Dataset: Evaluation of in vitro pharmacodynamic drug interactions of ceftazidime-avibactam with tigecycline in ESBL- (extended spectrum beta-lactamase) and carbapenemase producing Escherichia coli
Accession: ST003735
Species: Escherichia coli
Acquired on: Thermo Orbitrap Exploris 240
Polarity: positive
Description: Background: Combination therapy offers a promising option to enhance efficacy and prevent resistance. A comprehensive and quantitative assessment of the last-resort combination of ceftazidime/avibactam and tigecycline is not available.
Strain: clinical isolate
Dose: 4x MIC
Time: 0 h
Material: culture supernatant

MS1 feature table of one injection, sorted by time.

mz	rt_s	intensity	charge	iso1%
345.2494	613	2.2e6	1	20
83.0602	613	1.7e6	-	-
110.0712	613	7.3e5	-	-
67.2906	613	6.9e5	-	-
216.0866	613	6.1e5	-	-
156.0767	614	3.6e6	1	7
561.7980	614	1.2e6	2	60
354.2133	614	8.8e5	-	-
450.1868	614	8.4e5	1	30
346.0544	614	7.6e5	-	-
110.0568	614	6.4e5	-	-
272.1351	615	3.6e6	-	-
525.3389	615	2.4e6	1	33
390.1868	615	1.9e6	1	22
245.1029	615	7.8e5	-	-
245.1003	615	6.3e5	-	-
118.0861	616	6.5e6	-	-
70.0650	616	6.0e6	-	-
104.0705	616	5.2e6	-	-
387.2712	616	2.3e6	-	-
132.0654	616	2.2e6	-	-
120.0654	617	6.4e6	-	-
555.2292	618	1.5e6	1	23
412.1840	618	9.6e5	-	-
568.2595	618	8.3e5	-	-
90.0548	619	4.3e6	-	-
516.3135	619	1.3e6	1	25
537.2661	619	9.9e5	1	29
269.1452	619	7.1e5	-	-
331.1610	619	7.1e5	-	-
502.2503	620	3.0e6	1	24
489.2187	620	2.2e6	1	31
70.0638	620	1.5e6	-	-
515.2818	620	1.4e6	1	29
343.1721	620	6.7e5	-	-
578.2661	621	2.2e6	1	24
246.1104	621	1.9e6	-	-
267.0950	621	1.4e6	-	-
591.2979	621	1.1e6	1	30
356.1427	621	6.6e5	-	-
460.3125	622	7.3e6	1	20
755.3555	622	1.2e6	1	46
536.3074	622	1.2e6	1	26
90.0548	623	4.5e6	-	-
120.0806	623	1.6e6	-	-
233.9558	623	1.1e6	-	-
76.0392	623	9.0e5	-	-
475.2394	624	1.5e6	1	19
237.9629	624	7.2e5	-	-
199.0825	624	6.8e5	-	-
276.1074	625	4.5e6	1	12
72.0806	625	4.1e6	-	-
256.1654	625	2.5e6	1	14
318.1656	625	9.8e5	-	-
604.2815	625	9.0e5	1	25
361.1715	625	7.1e5	-	-
323.1841	626	1.8e6	-	-
100.0756	626	1.1e6	-	-
409.2554	626	7.3e5	1	23
474.2191	626	6.1e5	-	-
118.0861	627	6.4e6	-	-
120.0654	627	5.9e6	-	-
586.2823	627	2.8e6	1	26
191.1025	627	2.2e6	1	8
173.0919	627	1.0e6	-	-
428.2865	627	9.6e5	1	24
517.2863	627	8.6e5	1	30
411.2348	627	6.5e5	2	38
244.1290	628	4.3e6	-	-
247.1286	628	3.2e6	-	-
255.1450	628	1.9e6	-	-
227.6548	628	1.4e6	-	-
286.1507	628	1.3e6	-	-
258.1559	628	1.1e6	-	-
290.1232	628	9.8e5	1	14
261.1443	628	7.2e5	-	-
385.2554	628	6.5e5	-	-
322.1748	628	6.3e5	-	-
90.0548	628	5.3e6	-	-
372.1876	628	9.7e5	1	19
460.2331	628	6.8e5	-	-
231.0974	629	4.6e6	1	9
168.0766	629	4.6e6	1	10
147.0762	629	2.3e6	-	-
485.2351	629	7.3e5	1	18
359.2399	629	6.1e5	-	-
104.0705	630	3.9e6	-	-
227.1025	630	3.0e6	1	11
229.1294	630	2.0e6	1	13
467.2609	630	1.5e6	1	24
244.1654	630	7.8e5	-	-
230.1497	631	8.9e5	-	-
237.0902	632	2.8e6	-	-
293.1129	632	1.7e6	1	19
346.1606	632	7.0e5	-	-
147.0763	633	3.5e6	-	-
203.1025	633	1.5e6	-	-
230.1133	633	1.1e6	-	-
275.1348	633	7.4e5	-	-
520.2761	634	9.9e5	1	28
581.8136	634	9.7e5	2	68
556.2718	634	7.6e5	1	27
414.1979	635	8.4e5	1	22
359.2650	635	7.9e5	-	-
458.2969	635	7.3e5	1	31
511.3232	635	7.1e5	1	47
72.0806	636	4.2e6	-	-
104.0705	636	3.9e6	-	-
562.2709	636	8.5e5	1	31
290.2074	637	6.5e5	-	-
345.2241	639	1.6e6	1	15
118.0861	640	6.2e6	-	-
290.2087	640	1.1e6	-	-
120.0806	641	1.8e6	-	-
310.1845	641	7.9e5	-	-
86.0963	642	6.2e6	-	-
203.1501	642	2.4e6	-	-
323.1841	642	1.8e6	-	-
70.0638	642	1.4e6	-	-
612.2979	642	7.0e5	-	-
72.0512	642	6.5e5	-	-
575.3980	642	6.5e5	1	30
118.0861	643	5.9e6	-	-
289.2000	643	5.1e6	-	-
90.0548	643	5.0e6	-	-
176.1028	644	6.1e6	1	7
189.0868	644	2.1e6	1	10
272.1351	644	1.4e6	-	-
362.1555	644	1.1e6	1	17
288.2675	644	6.2e5	-	-
159.0763	645	4.4e6	-	-
72.0807	645	3.7e6	-	-
198.0848	645	6.1e5	-	-
376.1712	646	9.2e5	1	19
86.0963	647	6.6e6	-	-
118.0861	647	5.8e6	-	-
72.0806	647	4.2e6	-	-
132.0654	647	1.9e6	-	-
260.1873	647	6.5e5	-	-
603.3340	648	3.1e6	1	29
133.0316	648	1.0e6	-	-
290.1233	648	8.9e5	-	-
131.1177	648	6.2e5	-	-
166.0863	649	5.7e6	-	-
274.1873	649	4.7e6	1	10
467.2608	649	8.3e5	1	25
372.2369	649	7.8e5	-	-
260.2056	649	7.4e5	-	-
186.6222	649	6.4e5	-	-
90.0548	650	5.1e6	-	-
389.1189	650	8.8e5	-	-
120.0654	651	5.2e6	-	-
150.0582	651	4.4e6	-	-
84.0442	652	7.3e6	-	-
330.1769	652	1.5e6	1	18
403.2296	652	1.0e6	-	-
744.3508	652	6.1e5	-	-
457.2401	653	3.9e6	1	25
346.1831	653	1.8e6	-	-
120.0806	653	1.7e6	1	13
148.0554	653	1.3e6	-	-
414.1981	653	9.5e5	1	18
359.2398	653	6.6e5	-	-
343.1721	654	2.2e6	1	15
288.1926	654	1.8e6	-	-
148.0663	654	1.1e6	-	-
267.1007	655	5.5e6	1	13
297.1077	655	1.6e6	-	-
85.0283	655	7.3e5	-	-
345.2241	656	6.7e6	1	15
218.1246	656	3.9e6	1	9
131.0337	656	1.6e6	-	-
556.3193	656	1.0e6	-	-
228.4160	656	7.4e5	-	-
70.0650	657	4.5e6	-	-
153.0770	657	1.5e6	-	-
476.2821	657	1.1e6	-	-
290.2097	657	1.0e6	-	-
175.1188	657	6.5e5	-	-
148.0560	658	3.2e6	-	-
149.0573	658	1.9e6	-	-
148.0356	658	1.4e6	-	-
295.1781	658	7.5e5	-	-
451.2658	658	7.5e5	-	-
84.0791	659	1.8e6	-	-
243.1702	660	5.7e6	1	9
120.0654	660	4.3e6	-	-
261.1939	660	4.0e6	-	-
129.1021	660	2.1e6	-	-
519.3858	660	1.8e6	1	31
244.1290	660	1.4e6	-	-
502.2980	660	1.3e6	1	21
84.0807	660	1.2e6	-	-
84.0805	660	9.0e5	-	-
65.0496	660	8.9e5	-	-
428.2613	661	1.6e6	-	-
282.1786	661	9.4e5	-	-
177.0868	662	3.6e6	-	-
299.1000	662	1.6e6	-	-
416.1774	662	9.8e5	-	-
361.7007	662	9.7e5	2	43
456.2086	662	8.7e5	-	-
159.0762	662	7.1e5	-	-
515.2708	662	6.6e5	-	-
376.1712	663	1.7e6	-	-
514.2979	663	9.8e5	1	25
442.2294	663	8.6e5	1	21
246.1812	663	8.1e5	-	-
748.3724	663	6.6e5	1	42
345.2494	664	6.9e6	1	18
528.3135	664	5.4e6	1	24
488.3075	664	1.7e6	1	25
415.1933	664	1.6e6	1	18
409.2443	665	5.2e6	1	25
499.2983	665	4.1e6	1	24
343.2338	665	2.0e6	1	18
737.3567	665	1.1e6	1	38
201.0869	665	8.6e5	-	-
584.2667	665	8.2e5	1	27
70.0650	666	4.8e6	-	-
72.0806	666	3.7e6	-	-
458.2971	666	2.4e6	1	21
120.0806	666	1.9e6	-	-
260.1605	666	1.8e6	1	13
610.2821	666	1.3e6	-	-
362.1557	666	1.3e6	1	16
203.1389	666	1.1e6	-	-
612.3456	666	9.5e5	1	31
568.2718	666	8.8e5	1	25
388.1714	666	8.5e5	1	17
319.1398	666	5.6e6	1	17
331.2338	666	3.8e6	1	17
302.1708	666	3.5e6	-	-
354.1150	666	2.3e6	1	14
485.3079	666	9.7e5	1	27
189.0869	666	7.5e5	-	-
343.1611	667	1.7e6	1	20
368.1477	667	7.3e5	-	-
446.7352	668	2.4e6	2	45
446.2429	668	1.3e6	-	-
499.2508	668	1.3e6	1	19
543.2405	668	8.6e5	1	22
412.1713	669	5.1e6	1	19
618.3238	669	2.4e6	1	34
324.1185	669	1.0e6	-	-
173.0919	669	7.4e5	-	-
190.1185	670	3.3e6	1	8
132.0654	670	2.0e6	-	-
201.9837	670	1.3e6	-	-
389.2393	671	1.7e6	1	11
390.2115	671	1.6e6	2	39
60.0443	671	9.7e5	-	-
354.1770	671	7.4e5	-	-
603.3341	672	2.0e6	1	27
288.1943	672	8.8e5	-	-
72.0807	673	4.2e6	-	-
274.2125	673	1.9e6	1	17
74.0599	673	1.7e6	-	-
118.0861	675	6.2e6	-	-
70.0650	675	5.3e6	-	-
120.0654	675	5.2e6	-	-
90.0548	675	5.1e6	1	4
375.2237	675	3.5e6	1	16
289.2001	675	3.0e6	1	8
376.1713	676	3.5e6	1	16
201.0869	677	4.8e6	1	11
387.1873	677	1.6e6	1	14
690.4024	677	7.2e5	1	31
625.3409	677	5.8e6	1	27
604.2819	677	1.1e6	1	28
225.1233	677	1.0e6	1	13
342.1771	678	3.8e6	1	14
313.1744	678	2.5e6	2	30
207.0975	679	4.0e6	1	9
317.2181	679	1.8e6	-	-
189.0869	679	1.2e6	-	-
240.0979	679	8.3e5	1	21
223.0746	679	7.1e5	-	-
665.3610	679	6.5e5	1	35
375.2060	680	1.6e6	1	20
334.1797	680	1.5e6	2	31
584.3397	680	1.3e6	1	38
388.1826	680	8.2e5	-	-
330.2023	680	7.9e5	1	14
106.0498	681	3.1e6	-	-
601.3410	681	1.7e6	1	27
746.3822	681	1.1e6	1	38
321.1920	681	7.5e5	2	43
255.1338	682	6.6e5	-	-
472.2037	682	6.0e5	1	19
375.2348	683	1.0e6	1	19
558.3239	684	2.7e6	1	24
218.1134	684	2.1e6	1	9
486.2918	684	1.7e6	1	19
241.0794	684	1.5e6	1	12
177.0868	684	1.3e6	1	11
641.3761	684	9.1e5	-	-
332.3309	685	1.4e6	-	-
440.2375	685	1.1e6	1	16
304.2995	685	9.8e5	-	-
354.1150	685	6.2e5	-	-
320.1449	686	7.4e5	-	-
156.0766	687	7.8e5	-	-
417.2452	687	6.5e5	1	18
237.1344	687	6.0e5	-	-
260.1870	688	1.1e6	-	-
277.1269	688	6.3e5	-	-
256.1423	688	6.0e5	-	-
118.0861	689	5.9e6	-	-
90.0548	689	4.5e6	-	-
72.0806	689	4.0e6	-	-
408.2220	689	7.0e5	2	39
86.0963	690	6.6e6	-	-
476.2823	690	5.3e6	1	20
70.0650	690	4.5e6	-	-
403.2297	690	4.1e6	1	18
517.2247	690	7.6e5	1	28
356.1925	690	6.7e5	1	20
84.0806	690	6.0e5	-	-
260.2037	690	1.6e6	1	12
440.1659	690	9.4e5	1	30
472.2146	691	1.4e6	1	19
278.1529	691	8.3e5	-	-
259.1288	691	7.7e5	1	24
601.7930	691	6.7e5	-	-
564.2381	691	6.3e5	-	-
542.2563	692	1.9e6	1	23
260.2056	692	1.7e6	1	11
226.0821	693	1.5e6	1	10
373.2443	693	6.5e5	-	-
643.3519	693	6.3e5	1	39
632.3352	693	6.2e5	1	37
373.1717	693	6.0e5	-	-
519.3859	694	1.5e6	1	34
602.3249	694	1.5e6	-	-
282.1786	694	8.9e5	-	-
597.3346	695	4.4e6	1	31
150.0582	695	4.1e6	-	-
207.0974	695	2.2e6	1	9
485.2350	695	1.3e6	1	25
416.1662	695	9.1e5	-	-
604.2817	695	6.6e5	1	25
70.0650	696	5.1e6	-	-
90.0548	696	4.5e6	-	-
242.1862	696	3.2e6	1	13
261.1938	696	2.4e6	1	7
810.3614	696	2.2e6	1	40
294.1670	696	1.6e6	1	11
554.3039	696	1.5e6	1	36
379.2085	696	1.0e6	1	16
357.2494	696	1.0e6	1	26
130.0861	696	9.7e5	-	-
248.1240	696	7.2e5	-	-
84.0806	696	7.1e5	-	-
86.0947	696	5.9e5	-	-
205.0817	697	3.2e6	-	-
352.0629	697	8.8e5	1	16
253.0853	698	1.0e6	-	-
389.2392	698	9.9e5	-	-
514.2867	698	8.8e5	1	25
630.2720	698	7.8e5	1	38
317.2180	699	7.5e6	1	17
166.0861	699	7.1e6	-	-
118.0861	699	5.9e6	-	-
74.0599	699	1.8e6	-	-
497.2085	699	1.7e6	1	25
250.1054	699	1.0e6	-	-
287.0638	699	6.4e5	-	-
271.0898	700	3.7e6	1	8
275.1906	700	9.2e5	-	-
423.2235	701	6.6e6	1	23
375.2235	701	4.0e6	1	19
213.0869	701	7.7e5	-	-
504.2770	702	2.3e6	1	18
350.1555	702	1.0e6	-	-
594.7904	702	6.3e5	2	48
418.2181	702	2.8e6	1	22
497.2825	702	1.9e6	1	22
347.2286	702	1.3e6	1	18
362.1556	703	1.7e6	1	17
374.1555	703	1.5e6	1	21
257.1607	703	1.2e6	2	18
444.1722	703	1.0e6	-	-
573.2508	703	8.6e5	-	-
189.0868	703	7.7e5	-	-
299.1000	704	6.0e6	1	10
249.1450	704	3.5e6	2	21
553.2904	704	1.5e6	2	57
376.1712	704	1.0e6	1	22
317.1452	704	9.8e5	-	-
187.0712	704	9.2e5	-	-
74.0235	705	5.5e6	-	-
110.0711	705	3.3e6	-	-
184.0732	705	2.3e6	1	5
331.1608	705	6.1e5	-	-
373.1716	706	9.2e5	1	23
346.2211	706	6.0e5	-	-
70.0286	707	1.7e6	-	-
331.2337	707	1.2e6	1	18
427.1821	707	1.1e6	1	25
